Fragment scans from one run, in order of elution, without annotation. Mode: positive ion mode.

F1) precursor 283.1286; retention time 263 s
56.0497 (54), 57.0336 (46), 67.0545 (77), 79.0544 (89), 81.0701 (65), 83.0607 (75), 84.0443 (573), 84.0809 (56), 91.0543 (88), 94.0412 (72), 109.0643 (999), 129.0664 (88), 130.0500 (429), 137.0591 (393), 137.0959 (49), 147.0763 (91), 154.0862 (96), 178.0857 (89)

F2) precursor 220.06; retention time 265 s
62.9294 (66), 89.0389 (230), 91.0544 (392), 103.0545 (40), 116.0499 (180), 117.0571 (136), 118.0653 (458), 131.0490 (51), 145.0642 (51), 146.0603 (348), 160.0391 (41), 162.0551 (43), 173.0469 (75), 174.0553 (432), 187.8828 (123), 192.0650 (749), 196.8823 (70), 220.0595 (999)

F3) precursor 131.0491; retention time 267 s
53.0389 (184), 62.9293 (87), 95.0487 (38), 103.0546 (999), 105.0447 (20), 107.9506 (74), 121.9655 (34), 131.0491 (272)

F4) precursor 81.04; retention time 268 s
53.9977 (391), 54.0343 (999), 79.0544 (21)

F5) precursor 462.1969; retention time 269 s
57.0700 (34), 65.0386 (31), 79.0544 (35), 81.0696 (32), 91.0543 (38), 93.0334 (31), 105.0702 (36), 121.0280 (34), 135.0439 (142), 139.0391 (157), 147.0800 (107), 151.0747 (37), 153.0540 (211), 193.0864 (50), 205.1238 (84), 209.1183 (999), 251.1273 (735), 269.1366 (191)

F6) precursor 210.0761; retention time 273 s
53.0390 (117), 59.0495 (142), 79.0546 (23), 92.0254 (130), 95.0488 (24), 117.0907 (35), 125.0599 (47), 135.0439 (999), 150.0551 (57), 210.0768 (31)

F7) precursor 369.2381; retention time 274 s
58.0653 (58), 67.0544 (27), 72.0446 (86), 79.0545 (27), 84.0810 (27), 91.0543 (43), 100.0755 (999), 105.0692 (28), 169.1331 (606), 369.2419 (477)

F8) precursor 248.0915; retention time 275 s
56.0498 (93), 65.0387 (49), 69.0699 (23), 84.0444 (999), 91.0543 (721), 92.0571 (39), 102.0547 (134), 130.0502 (844), 136.0755 (28), 137.0793 (28), 153.1274 (36), 231.1406 (38)

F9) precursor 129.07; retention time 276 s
56.0499 (104), 83.0607 (999)

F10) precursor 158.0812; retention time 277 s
53.0389 (27), 55.0544 (671), 70.0649 (30), 83.0493 (999), 112.1118 (41), 140.1074 (151)

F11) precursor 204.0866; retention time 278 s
55.0184 (147), 55.0543 (50), 56.0498 (43), 70.0655 (48), 73.0283 (22), 84.0444 (23), 87.0442 (177), 98.0601 (294), 101.0232 (25), 116.0533 (22), 126.0554 (789), 138.0540 (43), 140.0713 (24), 144.0651 (999), 162.0767 (70), 186.0573 (55), 186.0766 (65)

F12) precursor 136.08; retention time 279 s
91.0544 (999), 109.0105 (31), 121.0470 (23)

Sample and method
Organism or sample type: Homo sapiens
Acquired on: Q Exactive
Study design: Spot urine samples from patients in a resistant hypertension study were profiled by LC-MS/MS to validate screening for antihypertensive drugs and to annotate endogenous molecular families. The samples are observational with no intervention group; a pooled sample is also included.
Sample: method: pHILIC, Q Exactive, positive mode MS/MS; material: urine; clinical group: resistant hypertension patients; smoking: NonSmoker; extract: chloroform/methanol/water (1:3:1)
Dataset: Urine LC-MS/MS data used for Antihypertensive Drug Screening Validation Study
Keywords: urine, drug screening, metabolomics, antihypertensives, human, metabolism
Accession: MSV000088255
